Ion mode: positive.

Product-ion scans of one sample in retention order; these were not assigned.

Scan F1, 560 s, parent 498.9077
mz: 496.5523,479.4628,467.2999,441.3123,430.3563,420.8721,397.8620,355.1124,354.1080,322.8818,314.8906,273.1870,254.1590,249.1142,226.9507,221.9067,183.0632,164.9370,158.9654,140.9863,140.9650,90.9796
RA: 0.212,0.158,0.193,0.297,0.205,0.208,0.139,0.151,0.151,0.178,0.189,0.247,0.220,0.235,0.892,0.212,0.139,0.232,1.000,0.189,0.216,0.185

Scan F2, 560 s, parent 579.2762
mz: 576.8939,576.4080,420.8558,330.8891,312.8738,309.9063,308.9106,272.0534,262.1529,226.9483,221.1839,205.0904,200.9560,181.0894,177.1129,166.9215,164.9232,158.9668,147.1224,144.9387,142.9412,133.0662
RA: 0.264,0.121,0.098,0.111,0.115,0.104,0.320,0.090,0.123,0.096,0.109,0.123,0.107,0.121,0.117,0.146,1.000,0.160,0.107,0.141,0.529,0.090

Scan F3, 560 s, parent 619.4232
mz: 617.4775,600.5703,584.8962,583.3426,555.2994,541.8796,496.8483,486.8733,369.3728,341.1952,325.1653,304.8505,242.9273,227.0292,226.9534,210.9288,205.7807,165.9199,164.9222,158.9701,133.0915,99.0849
RA: 0.186,0.154,0.173,0.208,0.151,0.228,0.234,0.167,0.141,0.179,0.189,0.167,0.196,0.176,0.192,0.163,0.212,0.173,1.000,0.176,0.157,0.240

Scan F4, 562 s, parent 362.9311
mz: 305.1702,302.1669,251.1601,241.0636,240.0511,232.0806,230.0605,226.9552,209.0798,191.0708,158.9652,140.9603,90.9771
RA: 0.250,0.265,0.265,0.344,0.187,0.250,0.245,0.354,0.271,0.229,1.000,0.333,0.370

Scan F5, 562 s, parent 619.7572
mz: 617.4405,558.8364,552.3301,528.8345,520.9056,512.7888,511.2917,490.3706,481.3647,481.2075,446.3183,417.9172,414.8876,341.2098,271.9812,270.9810,251.1727,232.9022,226.9524,223.0942,210.9343,164.9237
RA: 0.244,0.244,0.244,0.315,0.234,0.223,0.269,0.269,0.294,0.244,0.269,0.264,0.294,0.259,0.244,0.249,0.355,0.345,0.254,0.315,0.284,1.000

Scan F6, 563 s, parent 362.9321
mz: 361.3766,347.1987,344.2273,301.8971,300.8891,271.0924,242.0658,230.0746,226.9581,187.0184,158.9642,150.0212,109.0277,90.9756
RA: 0.429,0.635,0.841,0.651,0.985,0.715,0.778,0.635,0.587,0.444,0.778,0.921,1.000,0.857

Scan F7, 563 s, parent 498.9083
mz: 496.8319,496.2496,478.4784,469.1861,443.3172,429.3124,404.2268,336.8236,322.8638,301.8867,294.9354,278.9107,270.9319,255.2994,227.9568,226.9546,179.0730,160.9708,160.0963,159.9729,158.9644,90.9765
RA: 0.283,0.212,0.184,0.160,0.193,0.217,0.269,0.226,0.189,0.198,0.250,0.236,0.241,0.250,0.189,0.406,0.175,0.184,0.170,0.325,1.000,0.472

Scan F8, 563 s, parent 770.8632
mz: 768.6045,767.5831,737.5259,712.5601,710.5191,681.4727,671.4980,626.8121,576.8477,552.7932,525.1522,478.3260,459.2553,430.9166,363.9348,362.9288,349.2822,268.9438,227.9568,226.9575,184.0735,164.0054
RA: 0.285,0.206,0.219,0.197,0.197,0.219,0.206,0.259,0.259,0.232,0.211,0.228,0.272,0.426,0.206,0.798,0.290,0.250,0.390,1.000,0.610,0.202

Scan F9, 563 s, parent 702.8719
mz: 605.9913,568.7409,540.5046,460.8091,443.3088,430.9199,367.2721,366.8984,366.8717,363.2745,362.9297,294.9432,267.1225,247.9220,228.9537,227.9532,226.9828,226.9529,200.9588,184.0780,159.9754,90.9790
RA: 0.106,0.110,0.088,0.108,0.083,0.112,0.117,0.095,0.088,0.095,0.128,0.165,0.101,0.116,0.099,0.178,0.081,1.000,0.095,0.123,0.095,0.103

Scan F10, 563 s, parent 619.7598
mz: 618.1080,617.3562,605.4819,540.9072,540.6156,511.2891,491.2789,481.2118,458.8371,455.1829,415.9057,354.1866,283.2248,265.9586,265.1485,263.1367,226.9577,200.9503,195.0000,164.9211,158.9667,108.0863
RA: 0.553,0.355,0.309,0.415,0.335,0.309,0.362,0.395,0.362,0.375,0.382,0.362,0.349,0.309,0.447,0.467,0.415,0.526,0.329,1.000,0.375,0.329

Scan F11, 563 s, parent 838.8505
mz: 835.5443,769.6151,768.5953,699.8145,683.2819,674.3737,669.7819,655.5958,636.8320,624.8157,499.9228,498.9133,466.2465,430.9155,424.8253,294.9422,239.9401,207.9963,186.1267,184.0770,164.9242,158.9651
RA: 0.331,0.351,0.428,0.331,0.390,0.351,0.442,0.377,0.357,0.351,0.351,0.734,0.461,1.000,0.325,0.331,0.318,0.325,0.318,0.357,0.390,0.416

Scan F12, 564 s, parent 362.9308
mz: 361.2744,361.1496,306.2002,301.8867,300.8951,282.8766,278.8974,278.2530,249.1676,240.0573,232.0616,230.0740,227.0322,226.9549,193.1922,159.9654,159.0028,158.9653,123.1235,90.9785
RA: 0.608,1.000,0.324,0.513,0.649,0.622,0.743,0.473,0.716,0.433,0.487,0.257,0.162,0.541,0.595,0.554,0.716,0.365,0.987,0.865

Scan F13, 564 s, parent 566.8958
mz: 565.2105,563.3951,562.7717,540.2131,496.3737,462.2928,437.7866,412.8956,409.2600,406.9041,390.8706,368.8795,362.9301,324.8710,305.1285,294.9420,277.1817,239.0993,227.9477,226.9537,164.9267,158.9653
RA: 0.221,0.173,0.190,0.242,0.221,0.186,0.186,0.190,0.177,0.273,0.225,0.247,0.242,0.203,0.203,0.303,0.173,0.182,0.229,1.000,0.255,0.792

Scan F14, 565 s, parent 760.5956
mz: 760.5869,758.5646,757.6042,756.6186,699.4407,698.4936,671.7560,666.7310,634.8146,592.1818,478.2346,447.3742,420.8871,404.9193,341.2723,338.2825,277.1851,226.9550,216.9306,189.1363,184.0744,174.9398
RA: 1.000,0.317,0.272,0.278,0.294,0.272,0.278,0.317,0.283,0.367,0.306,0.278,0.317,0.256,0.294,0.317,0.383,0.833,0.261,0.256,0.422,0.333

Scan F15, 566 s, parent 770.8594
mz: 768.6031,711.5117,702.8450,693.4691,591.8137,548.2730,492.2234,430.9187,413.2394,363.9249,362.9354,355.3524,352.9031,349.9185,336.3636,298.9272,294.9475,226.9525,210.0651,200.9531,184.0746,158.9676
RA: 0.258,0.176,0.182,0.148,0.197,0.155,0.176,0.303,0.170,0.155,0.230,0.142,0.148,0.158,0.182,0.173,0.170,1.000,0.206,0.164,0.830,0.142

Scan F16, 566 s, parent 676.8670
mz: 673.5987,640.7403,638.3195,549.8166,539.7183,519.8524,501.9851,477.0255,429.3619,419.3383,384.8582,336.9273,319.1712,270.9925,268.9928,226.9559,201.9559,200.9599,175.1373,158.9665,135.0525,134.9970
RA: 0.565,0.530,0.435,0.391,0.400,0.478,0.452,0.417,0.469,0.513,0.417,0.730,0.417,1.000,0.565,0.409,0.469,0.913,0.417,0.496,0.461,0.443

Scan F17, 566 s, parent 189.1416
mz: 175.1373,174.1327,173.1230,172.1164,161.1228,150.1277,149.1239,148.1138,134.0976,120.0796,119.0742,117.0587
RA: 0.462,0.333,0.386,0.773,0.303,0.485,0.992,0.530,1.000,0.402,0.280,0.386

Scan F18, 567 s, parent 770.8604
mz: 768.6036,710.5283,709.5347,709.4965,636.7416,614.7875,608.8705,591.8185,562.1204,514.2996,498.8954,430.9204,362.9287,312.1490,295.9547,227.9619,226.9533,200.9531,185.0801,184.0770,158.9676,146.9776
RA: 0.125,0.169,0.233,0.191,0.118,0.127,0.127,0.164,0.157,0.137,0.245,0.524,0.306,0.150,0.127,0.130,1.000,0.115,0.123,0.723,0.157,0.120

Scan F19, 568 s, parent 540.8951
mz: 538.5947,538.3552,538.3005,473.4029,440.8232,398.8749,356.8697,328.9371,285.3018,283.3186,280.2617,268.9634,266.9599,226.9453,200.9526,197.9682,146.9921,140.9555,135.0054,132.9928,123.0418,118.8810
RA: 0.203,0.229,0.229,0.220,0.172,0.203,0.211,0.207,0.207,0.189,0.211,0.234,0.172,0.269,1.000,0.203,0.251,0.286,0.308,0.172,0.225,0.339

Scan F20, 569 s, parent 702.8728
mz: 700.5043,700.4253,652.5776,533.1453,522.8151,521.3145,519.8387,467.8809,434.2045,430.9208,370.8967,367.2301,363.9272,363.0811,362.9323,361.9481,331.1897,295.9547,294.9495,226.9536,184.0743,158.9643
RA: 0.148,0.130,0.109,0.112,0.143,0.148,0.107,0.151,0.109,0.169,0.125,0.146,0.117,0.122,0.571,0.114,0.140,0.107,0.317,1.000,0.112,0.338

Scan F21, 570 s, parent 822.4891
mz: 822.4906,820.5914,756.5609,631.2995,625.4775,619.4001,588.2992,578.8378,524.8238,513.5507,498.8332,485.9822,480.8714,466.8612,381.2980,378.9117,353.2733,226.9519,213.0060,184.0772,158.9676,133.0869
RA: 1.000,0.252,0.534,0.223,0.228,0.189,0.189,0.214,0.252,0.286,0.204,0.359,0.233,0.219,0.189,0.320,0.199,0.495,0.335,0.228,0.228,0.238

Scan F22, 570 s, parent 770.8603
mz: 768.5889,630.5297,629.7653,597.8324,586.5097,431.9266,430.9053,413.2694,376.8651,363.9462,362.9320,346.2463,294.9402,237.1553,227.9598,226.9552,184.0774,158.9626,150.1309,146.9776,133.0869,125.0033
RA: 0.173,0.131,0.159,0.148,0.145,0.168,0.278,0.159,0.159,0.145,0.500,0.136,0.358,0.128,0.134,1.000,0.500,0.205,0.193,0.182,0.139,0.148

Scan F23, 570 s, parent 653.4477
mz: 653.4523,651.3986,588.7820,587.4741,520.2699,519.2667,519.1357,502.7881,498.8198,447.9151,447.8899,438.2822,403.3150,355.2586,337.2621,295.1952,243.9422,242.9292,226.9534,158.9663,129.9873,107.9643
RA: 0.232,0.274,0.221,0.274,0.279,0.247,0.232,0.211,0.279,0.242,0.279,0.305,0.337,0.242,0.295,0.274,0.316,0.221,1.000,0.279,0.226,0.268

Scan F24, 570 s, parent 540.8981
mz: 538.5887,501.0893,466.1992,427.3107,399.2367,372.1664,344.2347,336.9296,327.2392,270.9876,267.0835,265.9625,230.9261,226.9588,219.0963,207.1018,201.2128,200.9546,197.9710,193.1618,135.0053,129.9918
RA: 0.185,0.111,0.165,0.088,0.135,0.189,0.131,0.115,0.138,0.182,0.155,0.380,0.098,0.121,0.091,0.148,0.125,1.000,0.145,0.108,0.344,0.259

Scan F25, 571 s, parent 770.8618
mz: 768.6042,713.5325,711.5547,709.5256,654.3276,614.7826,608.7281,576.7950,563.5368,545.8199,503.2701,431.9142,431.0006,430.9184,363.9272,362.9281,328.2985,294.9460,226.9561,184.0742,158.9658,146.9878
RA: 0.302,0.122,0.122,0.178,0.124,0.153,0.134,0.136,0.141,0.129,0.126,0.139,0.122,0.248,0.126,0.175,0.153,0.122,1.000,0.258,0.190,0.129

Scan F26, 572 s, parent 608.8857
mz: 606.4421,605.4525,602.8354,590.4057,582.7803,435.9272,392.8483,355.2737,338.9198,337.0245,336.9344,321.2047,284.2909,270.9910,255.2326,248.1696,226.9546,200.9541,197.9738,158.9601,142.0943,134.9993
RA: 0.107,0.084,0.086,0.105,0.079,0.077,0.086,0.121,0.094,0.109,0.080,0.084,0.107,0.136,0.088,0.132,0.243,1.000,0.084,0.079,0.123,0.092

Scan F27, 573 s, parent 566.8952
mz: 529.2785,526.9140,516.3959,511.5817,499.8427,433.2346,416.9454,413.2516,337.1671,337.0976,322.8832,301.1368,300.8951,281.1921,238.1493,227.9532,226.9536,194.9694,175.1505,158.9655,147.1175,90.9771
RA: 0.060,0.078,0.071,0.062,0.071,0.071,0.059,0.069,0.067,0.069,0.060,0.084,0.070,0.073,0.067,0.129,1.000,0.085,0.091,0.440,0.067,0.088

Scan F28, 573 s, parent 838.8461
mz: 836.6290,769.5875,715.7032,633.2161,566.9056,534.8653,530.7859,498.9036,431.9308,430.9193,422.9651,378.9040,371.2263,362.9320,309.9133,283.1076,268.9504,226.9530,208.0001,184.0770,158.9660,129.9941
RA: 0.267,0.271,0.238,0.221,0.363,0.221,0.192,0.354,0.254,0.862,0.196,0.217,0.196,1.000,0.229,0.271,0.200,0.479,0.238,0.267,0.258,0.233

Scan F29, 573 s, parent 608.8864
mz: 607.3786,596.8304,472.2605,434.1008,390.8588,379.2876,363.0848,355.2812,351.1556,342.8772,340.1372,339.0334,336.9348,321.2831,270.9810,255.2421,250.1613,226.9573,221.9719,200.9539,169.0466,163.1501
RA: 0.093,0.093,0.158,0.082,0.104,0.097,0.084,0.149,0.099,0.084,0.093,0.099,0.106,0.082,0.106,0.134,0.121,0.207,0.106,1.000,0.102,0.099

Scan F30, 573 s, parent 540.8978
mz: 491.9276,455.2380,420.8680,408.8655,398.8908,395.8638,393.3218,380.8861,322.8725,286.3179,269.1495,255.0768,252.8884,201.9616,200.9546,158.9682,150.1285,135.0026
RA: 0.061,0.124,0.066,0.046,0.092,0.109,0.086,0.130,0.115,0.121,0.144,0.138,0.095,0.118,1.000,0.184,0.147,0.257

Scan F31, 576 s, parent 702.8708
mz: 699.3459,658.7744,637.3846,567.0146,563.5321,502.9130,501.3566,461.7922,453.2148,390.8588,362.9268,310.9442,294.9479,269.1430,236.8611,227.9531,227.0082,226.9532,195.0000,190.9251,158.9649,135.0109
RA: 0.069,0.073,0.068,0.076,0.074,0.107,0.073,0.076,0.071,0.085,0.176,0.079,0.181,0.080,0.074,0.105,0.103,1.000,0.113,0.073,0.174,0.074

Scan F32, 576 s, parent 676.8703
mz: 624.8624,566.8251,552.2973,539.3438,512.3292,480.8277,458.8503,381.2980,356.2759,340.2143,336.9322,336.1811,268.9511,266.9761,243.1228,235.1246,226.9559,207.0187,200.9566,172.1111,158.9676,135.0086
RA: 0.394,0.281,0.431,0.319,0.469,0.294,0.344,0.300,0.331,0.350,0.781,0.281,0.319,0.300,0.288,0.337,0.531,0.363,1.000,0.281,0.450,0.262

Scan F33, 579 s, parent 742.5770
mz: 742.5845,685.5102,684.5414,684.4963,683.5032,682.5005,584.8192,549.2708,525.9232,473.9227,404.9230,371.0576,370.8967,362.9256,336.9322,265.9658,265.1485,226.9540,200.9571,184.0763,164.0079,146.9800
RA: 0.526,0.229,0.368,0.316,0.387,0.245,0.292,0.229,0.221,0.265,0.573,0.265,0.209,0.395,0.423,0.372,0.217,0.522,0.415,1.000,0.241,0.316

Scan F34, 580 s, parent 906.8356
mz: 903.5945,842.5426,821.4297,801.5986,793.7687,792.6813,736.7856,731.5927,670.2609,635.8882,634.8899,625.9056,587.8745,566.8965,498.9081,468.2770,430.9204,362.9295,301.1368,265.9625,227.9507,226.9513
RA: 0.335,0.300,0.318,0.294,0.288,0.406,0.306,0.300,0.371,0.288,0.300,0.306,0.323,0.288,0.429,0.388,0.488,0.506,0.294,0.318,0.341,1.000

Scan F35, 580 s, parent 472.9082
mz: 471.3420,471.3119,435.2585,417.3763,345.2361,323.8638,267.0607,255.1308,238.1155,226.9573,222.8950,200.9604,189.0515,184.9827,172.1111,165.0929,161.0874,159.9704,158.9626,135.0525,135.0041
RA: 0.256,0.620,0.209,0.302,0.295,0.209,0.295,0.496,0.411,0.426,0.341,1.000,0.403,0.279,0.295,0.426,0.380,0.326,0.171,0.271,0.488

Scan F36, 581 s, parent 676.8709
mz: 583.8810,574.8943,541.3059,537.5197,458.2962,438.2864,371.2494,356.2722,338.9710,336.9314,270.9787,265.9885,265.9646,249.1802,243.9520,227.9507,226.9597,216.9278,202.9980,200.9542,175.1294,166.9186
RA: 0.195,0.226,0.213,0.233,0.171,0.213,0.181,0.244,0.199,0.610,0.289,0.181,0.334,0.195,0.230,0.171,0.230,0.157,0.171,1.000,0.160,0.157

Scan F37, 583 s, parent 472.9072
mz: 471.3515,471.3404,471.3248,457.3296,408.3144,330.8891,328.1723,281.9067,270.9745,254.0607,250.0511,226.9603,210.0767,200.9556,198.9747,181.0304,164.9395,158.9689,135.0036,129.9873,116.0553
RA: 0.375,0.192,0.342,0.375,0.325,0.433,0.342,0.333,0.350,0.417,0.383,0.258,0.258,1.000,0.358,0.333,0.425,0.433,0.417,0.300,0.625

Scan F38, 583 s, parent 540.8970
mz: 538.5887,512.8203,508.4041,504.8027,502.8416,469.3198,429.8775,404.8593,393.2863,343.2274,299.1990,298.9237,271.0334,266.9599,242.9211,212.1007,209.0568,200.9556,200.8629,166.9263,158.9601,135.0063
RA: 0.154,0.229,0.229,0.161,0.142,0.116,0.146,0.116,0.255,0.127,0.116,0.109,0.139,0.139,0.112,0.165,0.266,1.000,0.198,0.124,0.146,0.124

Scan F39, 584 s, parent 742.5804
mz: 742.5736,684.5090,683.4985,585.7917,580.7786,565.7595,539.5472,538.5261,519.8433,405.9136,404.9179,382.3098,336.9368,294.9388,265.9897,259.9278,228.9615,226.9518,216.9189,200.9546,184.0799,146.9800
RA: 1.000,0.352,0.949,0.291,0.301,0.337,0.373,0.281,0.357,0.286,0.444,0.281,0.469,0.316,0.332,0.393,0.275,0.607,0.265,0.832,0.459,0.286

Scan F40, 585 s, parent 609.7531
mz: 546.2292,540.8099,533.8348,480.8932,475.8396,473.0263,404.9157,362.9345,340.0381,337.9385,336.9335,326.8937,296.9930,273.1936,270.9732,268.9421,265.9690,216.9130,200.9547,173.0811,158.9643,149.0720
RA: 0.200,0.234,0.214,0.169,0.172,0.217,0.507,0.290,0.228,0.321,1.000,0.172,0.190,0.197,0.317,0.193,0.214,0.207,0.624,0.203,0.203,0.217

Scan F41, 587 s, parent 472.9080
mz: 471.3613,471.3267,470.3896,464.7736,433.2387,413.1949,406.2386,372.1741,322.8689,312.8808,311.3163,310.9336,300.8882,300.1602,262.9043,249.1048,200.9549,197.1094,197.0843,163.0307,135.0010,118.9743
RA: 0.130,0.146,0.167,0.159,0.268,0.150,0.146,0.219,0.207,0.146,0.256,0.195,0.130,0.228,0.146,0.179,1.000,0.219,0.195,0.252,0.215,0.203

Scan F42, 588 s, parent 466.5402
mz: 466.5408,464.5077,464.3110,450.2792,401.2992,400.8727,400.2991,390.1666,349.2041,343.2237,288.8762,285.1505,270.3164,264.8990,242.2874,226.9513,222.9158,193.0843,158.9689,149.0210,129.9873,123.9486
RA: 1.000,0.071,0.067,0.078,0.110,0.064,0.062,0.060,0.062,0.055,0.094,0.074,0.072,0.080,0.064,0.095,0.080,0.108,0.076,0.060,0.087,0.065

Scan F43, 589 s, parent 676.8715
mz: 673.5455,587.5512,434.8848,404.9329,390.8564,362.9328,358.2894,357.2865,339.2745,336.9336,311.2882,309.1395,270.9778,229.1783,226.9523,221.1573,200.9546,197.9738,197.1122,195.1431,158.9651,127.1552
RA: 0.144,0.147,0.147,0.193,0.150,0.161,0.401,1.000,0.741,0.501,0.204,0.166,0.371,0.142,0.300,0.158,0.676,0.155,0.147,0.155,0.158,0.163

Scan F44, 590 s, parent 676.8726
mz: 406.9201,393.8785,363.9310,359.2831,358.2857,357.2816,339.2741,336.9335,321.2538,300.2672,298.2565,265.9704,249.1707,241.2243,237.2656,226.9540,200.9536,195.1779,195.1417,188.1577,172.1398,158.9662
RA: 0.337,0.365,0.315,0.444,0.517,0.955,0.500,1.000,0.354,0.382,0.315,0.494,0.343,0.315,0.399,0.612,0.859,0.393,0.320,0.303,0.315,0.421

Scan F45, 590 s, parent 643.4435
mz: 643.4488,603.4610,573.8450,573.4446,515.9031,472.9094,447.2985,436.9832,432.8495,425.3423,412.9118,402.1648,286.3145,251.1822,246.0017,243.9489,226.9541,211.0933,200.9531,166.1353,158.9626,135.0109
RA: 0.542,0.357,0.280,0.310,0.351,0.310,0.286,0.286,0.292,0.292,0.315,0.369,0.345,0.298,0.310,0.435,1.000,0.286,0.375,0.333,0.375,0.470

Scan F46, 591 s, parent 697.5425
mz: 697.5489,648.7904,627.5697,615.4884,565.3335,544.7743,528.2625,491.9231,488.8206,467.3214,405.3359,380.8356,353.1461,336.9295,267.1388,244.9789,227.9748,226.9509,219.9396,200.9529,158.9626,135.0040
RA: 1.000,0.166,0.166,0.163,0.153,0.188,0.179,0.176,0.201,0.179,0.208,0.179,0.201,0.195,0.169,0.195,0.243,0.435,0.204,0.358,0.313,0.211

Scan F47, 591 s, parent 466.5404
mz: 466.5399,464.4433,464.3170,463.3031,430.8436,405.3119,403.2831,361.2744,344.8516,331.2150,315.9085,298.9203,296.2595,263.1625,251.7976,243.2780,242.2857,241.9265,240.9166,222.9039,218.9372,200.9531
RA: 1.000,0.087,0.127,0.058,0.074,0.063,0.079,0.094,0.053,0.057,0.060,0.055,0.070,0.082,0.053,0.051,0.214,0.074,0.093,0.084,0.074,0.076

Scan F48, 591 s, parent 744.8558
mz: 742.6856,742.5866,683.5175,626.2691,594.4553,559.5058,555.2759,540.8979,509.8591,439.1534,404.9133,401.9413,363.2972,336.9290,270.9810,226.9536,200.9571,185.0829,184.0758,158.9704,146.9848,125.0010
RA: 0.264,0.586,0.282,0.251,0.251,0.383,0.264,0.242,0.291,0.256,0.410,0.247,0.282,0.811,0.304,0.449,0.423,0.251,1.000,0.282,0.278,0.234

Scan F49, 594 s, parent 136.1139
mz: 136.1133,134.0975,125.0789,123.1036,122.0905,121.1473,121.0895,120.1603,120.0822,119.0785,118.0637,117.0544,107.0765,106.0659,105.0603,94.0725,93.0571,92.0585,53.0162
RA: 0.116,0.290,0.085,0.060,0.081,0.050,1.000,0.116,0.770,0.081,0.196,0.060,0.108,0.266,0.065,0.059,0.077,0.083,0.091

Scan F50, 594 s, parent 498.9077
mz: 497.3053,496.5498,496.3471,368.8795,361.8648,344.8516,305.0694,296.1636,295.0174,294.9388,277.1420,261.1582,226.9534,197.0815,162.9443,160.9763,159.9729,158.9656,156.9341,123.0462,109.0277,90.9780
RA: 0.081,0.077,0.118,0.105,0.083,0.066,0.076,0.066,0.085,0.096,0.103,0.077,0.819,0.099,0.109,0.088,0.059,1.000,0.096,0.103,0.098,0.131

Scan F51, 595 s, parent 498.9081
mz: 496.2939,480.8321,437.2870,429.3041,408.9299,363.8589,363.1683,362.8535,361.3387,327.2320,313.0393,298.9151,294.9378,253.0973,249.1582,234.1704,227.9564,226.9533,192.0790,159.9704,158.9654,90.9780
RA: 0.048,0.065,0.064,0.070,0.073,0.074,0.089,0.070,0.048,0.086,0.051,0.138,0.065,0.077,0.089,0.079,0.065,0.502,0.091,0.077,1.000,0.064

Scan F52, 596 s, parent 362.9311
mz: 361.1837,359.1743,346.2204,300.8779,292.1156,268.3045,240.0504,230.0624,226.9554,214.0529,175.0531,158.9660,149.1255,123.0528
RA: 0.124,0.328,0.373,0.277,0.220,0.209,0.362,0.350,0.243,0.283,0.090,1.000,0.181,0.232

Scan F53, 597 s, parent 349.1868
mz: 349.1883,347.1690,324.1146,321.1725,278.2463,218.0517,129.9873
RA: 1.000,0.157,0.147,0.171,0.136,0.119,0.143

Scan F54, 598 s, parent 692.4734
mz: 603.2802,565.7784,557.8746,540.8331,520.7921,510.8347,488.8602,466.8525,430.9180,422.8802,420.8884,380.9599,363.9234,354.8962,352.9005,332.2916,312.8984,302.7103,281.9401,271.8597,226.9537,117.0953
RA: 0.411,0.366,0.292,0.292,0.297,0.366,0.297,0.451,0.303,0.543,0.457,0.314,0.349,0.337,0.451,0.349,0.360,0.303,0.343,0.349,1.000,0.303

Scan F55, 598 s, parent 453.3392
mz: 451.2384,416.7544,410.0535,385.1730,374.1963,322.8689,321.1262,319.0610,313.1484,232.9386,230.0597,223.1209,204.9336,197.0731,187.0402,183.1763,158.9676,151.0394,140.9555
RA: 0.219,0.281,0.275,0.322,0.163,0.260,0.235,0.337,0.194,0.301,0.475,0.189,0.306,0.250,1.000,0.219,0.260,0.281,0.204

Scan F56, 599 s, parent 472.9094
mz: 471.3640,471.3301,471.2762,422.8259,398.8709,371.2263,338.9527,324.8351,312.9196,304.2322,300.8917,215.1900,213.0728,202.9328,200.9556,197.9822,197.0815,150.1309,135.0118,132.9974,129.9894,123.0418
RA: 0.631,0.414,0.504,0.308,0.428,0.436,0.286,0.316,0.271,0.398,0.316,0.271,0.406,0.316,1.000,0.459,0.338,0.368,0.459,0.293,0.428,0.368

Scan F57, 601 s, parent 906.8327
mz: 829.7383,788.2162,784.7057,769.2010,768.5775,738.7857,699.7986,634.8882,601.8146,590.8022,566.9026,543.8364,540.9072,498.9026,466.8741,430.9213,362.9312,294.9388,267.0769,226.9551,201.9531,158.9686
RA: 0.225,0.225,0.221,0.251,0.225,0.225,0.238,0.463,0.286,0.251,0.312,0.229,0.342,0.584,0.260,0.377,1.000,0.221,0.238,0.520,0.247,0.355

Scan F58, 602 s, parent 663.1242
mz: 663.1252,661.3411,597.4481,595.3968,578.5266,575.3906,562.2950,531.3867,466.8698,465.3530,436.8792,430.9163,378.3386,363.2859,362.9445,350.9020,336.9514,265.9661,235.1612,227.9538,190.9196,158.9648
RA: 0.536,0.567,0.495,0.495,0.639,0.505,0.505,0.495,0.629,0.505,0.526,0.526,0.680,0.515,0.546,0.526,0.546,1.000,0.567,0.587,0.587,0.680

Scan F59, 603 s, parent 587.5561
mz: 587.5554,555.8060,504.8295,497.2343,457.2147,449.3844,438.2114,430.8601,402.8475,398.8828,320.8623,309.1429,301.2370,275.2138,250.0165,226.9556,216.9218,208.9590,195.0694,179.0863,164.9472,158.9623
RA: 1.000,0.128,0.093,0.095,0.159,0.097,0.119,0.099,0.097,0.095,0.106,0.121,0.097,0.152,0.104,0.216,0.102,0.157,0.132,0.146,0.121,0.130

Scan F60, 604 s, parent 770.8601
mz: 768.6113,767.5571,709.5286,638.7872,627.5647,625.2585,600.4191,556.4818,554.8071,547.8770,501.9138,498.9106,432.9240,430.9174,404.9273,363.9330,362.9342,311.1583,294.9382,226.9527,185.0774,184.0766
RA: 0.108,0.158,0.267,0.117,0.106,0.117,0.119,0.127,0.133,0.106,0.115,0.156,0.112,0.329,0.127,0.119,1.000,0.110,0.129,0.665,0.119,0.431

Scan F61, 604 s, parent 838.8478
mz: 723.7760,710.5465,700.4832,699.4985,684.7921,680.2834,640.8058,634.8698,594.8047,586.5627,563.2250,498.9159,432.9219,430.9166,364.9436,362.9333,294.9866,235.1337,227.9588,226.9532,184.0770,150.1260
RA: 0.197,0.182,0.205,0.151,0.148,0.165,0.142,0.151,0.140,0.151,0.157,0.296,0.168,0.738,0.171,0.456,0.171,0.154,0.234,1.000,0.160,0.151

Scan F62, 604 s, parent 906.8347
mz: 811.1437,794.2341,787.7191,769.5911,768.6061,716.7471,692.8507,634.8949,618.8009,567.8964,566.8838,565.3099,499.9211,498.9150,431.9142,430.9181,362.9300,327.0412,294.9353,270.9777,226.9537,200.9531
RA: 0.346,0.308,0.286,0.459,0.503,0.303,0.281,0.346,0.276,0.265,0.470,0.281,0.270,0.773,0.313,1.000,0.827,0.270,0.281,0.427,0.535,0.368

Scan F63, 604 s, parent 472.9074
mz: 471.3620,471.3480,471.2014,429.3206,386.1829,378.8381,352.9741,313.1449,281.0252,270.9875,266.9956,231.8343,230.9382,226.9483,200.9547,197.9738,172.1216,158.9612,135.0066,119.0438
RA: 0.870,0.286,0.299,0.247,0.377,0.195,0.234,0.260,0.052,0.305,0.428,0.104,0.305,0.234,0.416,0.351,0.292,0.325,1.000,0.480
